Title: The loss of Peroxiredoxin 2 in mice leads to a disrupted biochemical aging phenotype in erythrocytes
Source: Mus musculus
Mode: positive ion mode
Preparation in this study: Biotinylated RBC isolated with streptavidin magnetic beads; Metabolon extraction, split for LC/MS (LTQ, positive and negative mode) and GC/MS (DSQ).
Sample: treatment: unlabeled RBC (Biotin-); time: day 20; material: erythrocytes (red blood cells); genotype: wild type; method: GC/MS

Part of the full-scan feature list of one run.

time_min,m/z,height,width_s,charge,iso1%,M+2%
6.19,118.1,4.1e5,1,-,-,-
6.19,120.0,3.9e5,1,-,-,-
6.19,280.9,3.8e5,1,-,-,-
6.19,291.9,3.7e5,1,-,-,-
6.19,178.1,3.7e5,1,-,-,-
6.19,104.1,3.6e5,1,-,-,-
6.19,102.2,3.6e5,1,-,-,-
6.19,204.0,3.5e5,1,-,-,-
6.19,310.8,3.5e5,2,-,-,-
6.19,196.1,3.5e5,1,-,-,-
6.19,255.1,3.3e5,1,1,16,18
6.19,55.1,3.2e5,1,-,-,-
6.20,91.1,4.2e6,1,-,-,-
6.20,71.9,3.3e6,1,-,-,-
6.20,92.1,2.8e6,1,1,10,2
6.20,77.0,2.3e6,1,-,-,-
6.20,295.4,2.2e6,2,-,-,-
6.20,103.0,1.1e6,1,-,-,-
6.20,206.1,1.1e6,1,-,-,-
6.20,162.2,1.1e6,1,-,-,-
6.20,294.7,1.1e6,1,-,-,-
6.20,105.0,8.4e5,1,-,-,-
6.20,71.0,8.3e5,2,-,-,-
6.20,90.1,4.8e5,2,-,-,-
6.20,78.0,4.4e5,1,-,-,-
6.20,197.0,3.6e5,2,-,-,-
6.20,89.1,3.6e5,1,-,-,-
6.20,65.1,3.3e5,1,-,-,-
6.20,90.4,3.2e5,2,-,-,-
6.22,160.2,4.5e5,1,-,-,-
6.22,70.1,7.3e5,1,-,-,-
6.23,170.2,5.0e5,1,-,-,-
6.43,73.0,1.8e6,3,1,11,-
6.43,142.2,2.7e6,1,1,18,4
6.49,174.2,3.4e5,1,1,22,8
6.75,207.1,1.5e6,2,-,-,-
6.75,73.0,2.3e6,2,-,-,-
6.75,72.2,3.5e5,2,-,-,-
6.77,208.1,3.7e5,2,-,-,-
6.78,75.1,3.5e5,3,-,-,-
6.78,186.2,3.1e5,1,1,20,-
6.90,217.3,3.4e5,2,-,-,-
6.91,204.2,3.8e6,1,1,24,13
6.91,218.2,2.5e6,1,1,21,12
6.91,147.1,1.1e6,2,1,18,9
6.91,100.0,6.1e5,1,-,-,-
6.91,188.1,5.4e5,1,-,-,-
6.91,73.0,4.4e6,1,1,12,15
6.91,241.1,2.5e6,1,1,20,10
6.91,240.3,4.7e5,2,-,-,-
6.91,256.1,4.3e5,1,-,-,-
6.92,113.1,3.6e5,2,-,-,-
7.03,216.2,3.9e5,1,-,-,-
7.03,72.1,3.5e5,2,-,-,-
7.10,219.2,8.8e5,1,-,-,-
7.10,117.1,5.3e5,1,1,9,11
7.10,291.3,4.5e5,1,-,-,-
7.11,73.1,2.3e6,1,1,11,14
7.11,218.2,1.1e6,1,-,-,-
7.41,126.1,3.2e6,1,1,8,-
7.81,147.1,1.1e6,2,1,17,9
7.81,151.0,4.0e5,2,1,17,-
7.83,91.0,4.3e6,1,-,-,-
7.83,92.1,3.9e6,1,1,9,2
7.83,190.3,1.0e6,1,1,22,-
7.83,57.1,6.7e5,1,1,11,-
7.83,133.1,3.8e5,1,-,-,-
7.83,105.1,3.5e5,1,-,-,-
7.83,73.1,1.4e6,2,-,-,-
7.83,281.1,6.3e5,1,1,27,20
7.83,77.0,4.2e5,1,-,-,-
7.84,72.5,3.8e5,1,-,-,-
7.88,73.0,2.6e6,1,1,10,13
7.88,147.1,1.2e6,2,-,-,-
7.88,233.2,4.1e5,1,1,14,13
8.07,196.1,8.6e6,1,1,19,5
8.07,73.0,4.5e6,1,1,11,11
8.07,195.2,1.3e6,1,-,-,-
8.07,147.1,1.0e6,2,1,20,12
8.07,77.0,6.6e5,1,1,9,5
8.07,72.1,4.4e5,1,-,-,-
8.07,270.2,4.0e5,1,-,-,-
8.12,232.1,3.9e6,1,1,19,8
8.12,73.1,3.6e6,2,1,12,-
8.12,218.2,8.0e5,1,1,18,14
8.12,202.1,3.1e5,1,1,14,23
8.12,100.1,3.7e5,2,-,-,-
8.15,156.1,4.1e6,1,1,12,5
8.15,73.1,3.3e6,1,-,-,-
8.15,75.0,5.0e5,1,-,-,-
8.15,230.2,5.0e5,2,-,-,-
8.15,72.4,6.0e5,1,-,-,-
8.15,155.2,4.5e5,2,-,-,-
8.39,115.1,3.3e5,1,-,-,-
8.39,73.0,8.0e5,1,1,12,-
8.80,142.2,1.6e6,1,1,16,12
8.80,70.1,8.0e5,1,1,11,-
8.80,74.1,3.4e5,1,-,-,-
8.82,246.2,3.0e6,1,1,22,10
8.82,75.0,7.3e5,1,-,-,-
8.82,230.1,3.9e5,1,1,21,-
8.83,73.1,2.5e6,1,-,-,-
8.83,128.1,1.1e6,2,-,-,-
8.83,147.1,9.5e5,2,1,19,15
8.83,156.0,3.4e5,1,-,-,-
9.08,451.2,7.7e5,1,1,37,14
9.08,73.1,6.0e5,2,-,-,-
9.30,92.1,3.2e6,1,1,9,1
9.30,91.1,2.4e6,2,-,-,-
9.30,218.3,9.9e5,1,1,22,-
9.35,277.2,3.6e6,1,1,31,8
9.35,292.3,1.5e6,1,1,25,10
9.35,57.1,8.4e5,1,1,9,12
9.35,72.3,8.2e5,1,-,-,-
9.35,221.2,8.2e5,1,1,18,7
9.35,73.0,5.2e6,1,1,10,13
9.42,73.1,1.3e6,1,-,-,-
9.42,84.1,1.2e6,1,1,6,5
9.42,156.1,7.6e5,1,1,19,10
9.46,260.2,3.9e5,1,1,29,8
9.56,317.2,8.6e5,1,1,31,28
9.56,228.2,7.6e5,1,-,-,-
9.56,126.1,4.4e5,1,-,-,-
9.57,73.0,5.0e6,1,1,9,17
9.57,227.2,2.8e6,1,-,-,-
9.57,147.1,2.6e6,1,1,17,9
9.57,203.1,1.8e6,1,1,20,9
9.57,128.1,8.1e5,1,-,-,-
9.57,156.1,7.2e5,1,1,19,9
9.57,72.0,6.0e5,1,-,-,-
9.57,216.2,4.3e5,1,-,-,-
9.57,155.2,3.9e5,1,-,-,-
9.57,211.2,3.7e5,1,1,20,23
9.57,229.2,3.5e5,1,-,-,-
9.57,188.1,3.5e5,1,-,-,-
9.72,269.5,4.3e5,1,-,-,-
9.72,115.0,3.2e5,1,-,-,-
9.72,73.0,1.9e7,1,-,-,-
9.72,75.0,1.3e7,1,1,8,5
9.72,117.0,1.3e7,1,1,10,5
9.72,271.2,1.2e7,1,1,24,5
9.72,129.0,4.6e6,1,-,-,-
9.72,132.1,3.8e6,1,1,16,4
9.72,145.1,3.2e6,1,1,17,-
9.72,55.1,3.0e6,1,-,-,-
9.72,74.1,2.8e6,1,-,-,-
9.72,131.1,2.5e6,1,-,-,-
9.72,116.1,1.7e6,1,-,-,-
9.72,69.1,1.3e6,1,-,-,-
9.72,128.2,9.9e5,1,-,-,-
9.72,130.1,9.5e5,1,-,-,-
9.72,270.2,9.4e5,1,-,-,-
9.72,57.1,9.3e5,1,-,-,-
9.72,61.1,6.7e5,1,1,7,-
9.72,227.3,6.7e5,1,1,19,13
9.72,201.2,5.9e5,1,1,24,-
9.72,71.2,5.5e5,1,-,-,-
9.72,67.1,5.4e5,1,-,-,-
9.72,115.3,5.2e5,2,-,-,-
9.72,83.2,5.1e5,1,-,-,-
9.72,95.1,4.8e5,1,-,-,-
9.72,97.1,4.7e5,2,-,-,-
9.72,98.1,4.2e5,1,-,-,-
9.72,143.1,4.2e5,1,-,-,-
9.72,243.2,4.1e5,1,1,28,9
9.72,144.0,4.1e5,1,-,-,-
9.72,56.1,4.0e5,1,-,-,-
9.72,81.1,3.9e5,1,-,-,-
9.72,59.1,3.7e5,1,-,-,-
9.72,185.2,3.4e5,1,-,-,-
9.72,70.1,3.4e5,1,-,-,-
9.72,72.0,1.2e6,2,-,-,-
9.74,357.2,7.9e5,1,1,23,15
9.74,147.1,6.5e5,4,1,20,-
9.74,299.1,1.2e6,1,1,27,10
9.83,253.1,6.3e5,2,-,-,-
9.84,156.1,1.1e6,1,1,13,10
9.84,75.1,4.4e5,2,-,-,-
9.84,72.3,4.2e5,1,-,-,-
9.84,73.1,1.3e6,2,-,-,-
9.84,155.1,5.6e5,1,-,-,-
10.03,299.1,1.2e6,1,-,-,-
10.03,357.2,6.6e5,1,1,37,20
10.03,211.1,6.3e5,1,-,-,-
10.03,302.1,4.7e5,1,-,-,-
10.03,99.5,3.4e5,1,-,-,-
10.03,387.2,3.3e5,1,1,28,-
10.03,218.1,2.1e7,1,1,19,10
10.03,226.1,9.0e6,1,1,26,-
10.03,147.1,4.6e6,1,1,19,8
10.03,228.1,3.8e6,1,1,16,3
10.03,100.1,2.3e6,1,-,-,-
10.03,217.2,2.1e6,1,-,-,-
10.03,225.2,1.8e6,1,-,-,-
10.03,300.2,1.3e6,1,-,-,-
10.03,125.0,8.8e5,1,1,16,-
10.03,146.2,6.4e5,1,-,-,-
10.03,101.1,6.1e5,1,-,-,-
10.03,59.1,5.8e5,1,1,11,17
10.03,133.1,5.7e5,1,-,-,-
10.03,131.1,5.4e5,1,-,-,-
10.03,301.2,5.3e5,1,-,-,-
10.03,132.1,5.1e5,1,-,-,-
10.03,130.1,4.5e5,1,-,-,-
10.03,224.4,4.2e5,1,-,-,-
10.03,215.7,4.2e5,1,-,-,-
10.03,103.0,4.1e5,1,-,-,-
10.03,117.0,3.7e5,1,-,-,-
10.03,71.0,3.4e5,1,-,-,-
10.03,73.0,2.2e7,1,1,10,10
10.03,71.6,7.8e5,2,-,-,-
10.12,73.1,1.1e6,2,-,-,-
10.12,142.2,7.2e5,1,1,16,7
10.12,174.1,4.1e5,1,1,17,12
10.13,147.3,3.1e5,1,-,-,-
10.25,217.2,1.0e6,2,1,21,12
10.25,73.1,7.0e5,4,-,-,-
10.33,75.1,3.3e5,2,-,-,-
10.51,73.1,1.9e6,1,1,10,-
10.55,203.0,5.5e5,2,-,-,-
10.56,204.2,7.4e6,1,1,19,11
10.56,73.0,5.3e6,1,1,8,9
10.56,191.1,2.4e6,1,1,15,8
10.56,147.1,1.5e6,1,-,-,-
10.56,217.2,1.5e6,1,1,25,17
10.56,203.4,8.8e5,1,-,-,-
10.56,189.1,5.3e5,1,-,-,-
10.56,129.1,4.3e5,1,-,-,-
10.56,148.1,3.6e5,1,-,-,-
10.56,117.1,3.1e5,1,1,14,-
10.60,92.1,3.6e6,1,1,8,1
10.60,91.1,3.3e6,1,-,-,-
10.60,57.1,4.7e5,2,1,8,-
10.60,133.1,4.1e5,1,-,-,-
10.61,246.3,5.2e5,1,1,27,3
10.61,105.1,3.3e5,2,-,-,-
10.64,73.0,1.4e6,1,1,12,-
10.64,189.2,6.8e5,1,-,-,-
10.64,191.1,6.3e5,1,-,-,-
10.64,204.2,4.9e5,1,-,-,-
10.72,154.0,3.2e5,2,-,-,-
10.73,73.0,3.7e6,1,1,10,9
10.73,174.2,2.4e6,1,1,17,8
10.73,317.3,1.6e6,1,-,-,-
10.73,156.1,9.1e5,1,1,14,13
10.73,230.2,6.4e5,1,1,22,12
10.73,318.3,6.3e5,1,-,-,-
10.73,100.1,3.1e5,1,-,-,-
10.74,128.0,8.3e5,1,1,17,25
10.74,173.6,3.6e5,2,-,-,-
10.99,189.1,1.2e6,1,-,-,-
10.99,218.2,8.0e5,1,-,-,-
10.99,190.2,7.8e5,1,-,-,-
10.99,129.1,7.0e5,2,-,-,-
10.99,133.1,6.2e5,1,-,-,-
10.99,202.0,4.1e5,1,-,-,-
10.99,204.1,1.4e7,1,1,24,8
10.99,73.0,9.7e6,1,1,9,7
10.99,191.1,4.2e6,1,1,20,9
10.99,147.1,3.0e6,1,1,11,13
10.99,217.2,2.4e6,1,-,-,-
10.99,203.2,1.4e6,1,-,-,-
10.99,207.1,6.9e5,4,1,26,17
10.99,103.1,5.8e5,1,1,7,8
10.99,216.5,4.0e5,2,-,-,-
10.99,117.1,4.0e5,1,-,-,-
11.05,204.2,6.3e5,1,1,25,-
11.23,206.8,3.5e5,1,-,-,-
11.35,313.3,1.9e6,1,1,28,5
11.35,312.6,4.3e5,1,-,-,-
11.36,73.0,3.2e6,1,-,-,-
11.36,117.1,2.3e6,1,1,13,4
11.36,75.0,2.1e6,1,1,10,8
11.36,129.1,1.2e6,1,1,17,-
11.36,132.1,8.8e5,1,-,-,-
11.36,145.1,7.0e5,1,-,-,-
11.36,55.1,4.9e5,1,-,-,-
11.36,74.1,4.8e5,1,-,-,-
11.36,116.2,4.4e5,1,-,-,-
11.36,131.1,4.2e5,1,-,-,-
11.54,305.3,3.3e5,1,-,-,-
11.54,217.2,4.8e5,2,1,23,-
11.57,204.2,1.5e6,1,1,21,-
11.57,147.1,9.0e5,1,-,-,-
11.57,320.2,8.0e5,1,1,23,17
11.57,191.2,6.3e5,1,1,19,18
11.57,189.2,3.7e5,1,-,-,-
11.57,217.2,3.2e5,1,-,-,-
11.58,73.0,1.5e6,1,-,-,-
11.62,92.1,5.0e6,1,1,6,2
11.62,91.1,3.0e6,1,-,-,-
11.62,274.3,8.5e5,1,1,25,4
11.62,57.1,5.9e5,1,1,4,-
11.62,105.1,4.8e5,1,-,-,-
11.62,55.1,4.4e5,1,-,-,-
11.62,133.1,4.0e5,1,-,-,-
11.62,104.0,3.8e5,1,-,-,-
11.93,73.0,6.4e5,1,-,-,-
11.93,299.2,5.1e5,1,1,30,21
12.01,73.0,1.2e6,1,-,-,-
12.06,117.1,5.2e5,1,1,15,10
12.06,339.4,3.9e5,1,1,36,-
12.06,55.1,3.7e5,1,-,-,-
12.06,73.0,1.1e6,1,-,-,-
12.06,75.0,8.1e5,2,1,9,-
12.06,128.9,4.4e5,2,-,-,-
12.15,73.1,2.0e6,1,-,-,-
12.15,117.0,1.5e6,1,1,12,6
12.15,75.0,1.4e6,1,1,10,8
12.15,341.3,9.6e5,1,1,29,10
12.15,129.1,6.4e5,1,-,-,-
12.15,145.1,5.8e5,1,1,20,-
12.15,132.1,4.9e5,1,-,-,-
12.15,55.1,4.2e5,1,-,-,-
12.41,92.1,4.4e6,1,1,10,1
12.41,91.1,3.0e6,1,-,-,-
12.41,302.3,8.5e5,1,1,25,-
12.41,57.1,5.3e5,1,1,6,-
12.41,133.2,3.5e5,1,-,-,-
12.41,55.1,3.3e5,1,-,-,-
12.41,71.1,3.2e5,1,-,-,-
12.41,104.1,3.2e5,1,-,-,-
12.50,73.0,7.5e5,2,-,-,-
12.50,204.2,3.4e5,1,-,-,-
12.57,73.0,2.3e6,2,-,-,-
12.57,204.2,1.2e6,1,1,22,-
12.57,299.1,8.8e5,1,1,24,13
12.57,387.2,7.2e5,1,1,33,21
12.57,147.1,5.9e5,2,-,-,-
12.57,217.2,4.9e5,1,-,-,-
12.57,129.1,3.2e5,2,-,-,-
12.59,75.0,6.8e5,2,1,10,-
12.59,79.1,3.9e5,1,-,-,-
12.59,67.1,3.2e5,1,-,-,-
12.62,258.2,4.3e5,2,1,17,8
13.06,92.1,4.5e6,1,1,8,3
13.06,91.1,3.3e6,1,-,-,-
13.06,330.4,7.7e5,1,1,22,-
13.06,57.1,5.7e5,1,-,-,-
13.06,133.1,5.4e5,1,-,-,-
13.06,71.1,4.2e5,1,-,-,-
13.06,105.1,4.1e5,1,-,-,-
13.06,55.1,4.0e5,2,-,-,-
13.37,73.1,1.1e6,3,-,-,-
13.37,147.1,4.1e5,13,-,-,-
13.66,206.7,4.4e5,1,-,-,-
14.03,206.6,5.6e5,2,-,-,-
14.21,281.2,5.4e5,6,-,-,-
14.41,206.6,5.9e5,3,-,-,-
14.51,72.5,4.6e5,4,-,-,-
14.65,133.0,7.4e5,1,-,-,-
14.65,119.0,5.1e5,1,1,12,-
14.71,333.4,2.7e6,1,1,33,5
14.71,374.4,2.4e6,1,1,28,-
14.71,373.4,1.5e6,1,-,-,-
14.71,113.1,9.1e5,2,-,-,-
14.71,152.2,7.3e5,2,-,-,-
14.71,167.2,5.3e5,2,-,-,-
14.71,449.5,4.7e5,1,1,31,21
14.71,464.6,4.2e5,1,1,28,-
14.71,343.2,3.3e5,1,1,34,-
14.71,86.2,3.1e5,2,-,-,-
14.71,131.1,5.6e6,2,-,-,-
14.71,359.4,1.9e6,1,1,29,7
14.71,125.2,1.5e6,2,-,-,-
14.71,151.2,1.4e6,2,-,-,-
14.71,76.1,1.3e6,2,-,-,-
14.71,165.2,1.0e6,2,-,-,-
14.71,332.4,1.0e6,1,-,-,-
14.71,124.2,1.0e6,2,-,-,-
14.71,150.2,9.4e5,2,-,-,-
14.71,261.3,8.6e5,2,1,28,10
14.71,139.2,8.0e5,2,-,-,-
14.71,166.2,8.0e5,1,-,-,-
14.71,110.1,7.5e5,2,-,-,-
14.71,164.2,7.4e5,2,-,-,-
14.71,221.2,7.2e5,2,-,-,-
14.71,260.3,7.1e5,2,-,-,-
14.71,153.2,6.9e5,2,-,-,-
14.71,126.2,5.9e5,2,-,-,-
14.71,138.2,5.8e5,2,-,-,-
14.71,99.2,5.7e5,2,-,-,-
14.71,220.3,5.1e5,2,-,-,-
14.71,98.1,4.7e5,2,-,-,-
14.71,112.2,4.7e5,2,-,-,-
14.71,358.5,4.7e5,2,-,-,-
14.71,302.3,4.2e5,2,-,-,-
14.71,192.3,3.5e5,3,-,-,-
14.71,372.4,3.3e5,2,-,-,-
14.72,136.2,8.0e5,2,-,-,-
14.72,190.2,3.5e5,2,-,-,-
14.72,327.4,2.2e6,1,-,-,-
14.72,132.2,1.9e6,2,-,-,-
14.72,128.0,1.9e6,2,-,-,-
14.72,275.3,1.7e6,2,1,19,6
14.72,108.1,1.4e6,2,-,-,-
14.72,122.2,1.4e6,2,-,-,-
14.72,148.2,1.3e6,2,-,-,-
14.72,443.5,1.2e6,1,1,39,17
14.72,92.1,1.2e6,1,-,-,-
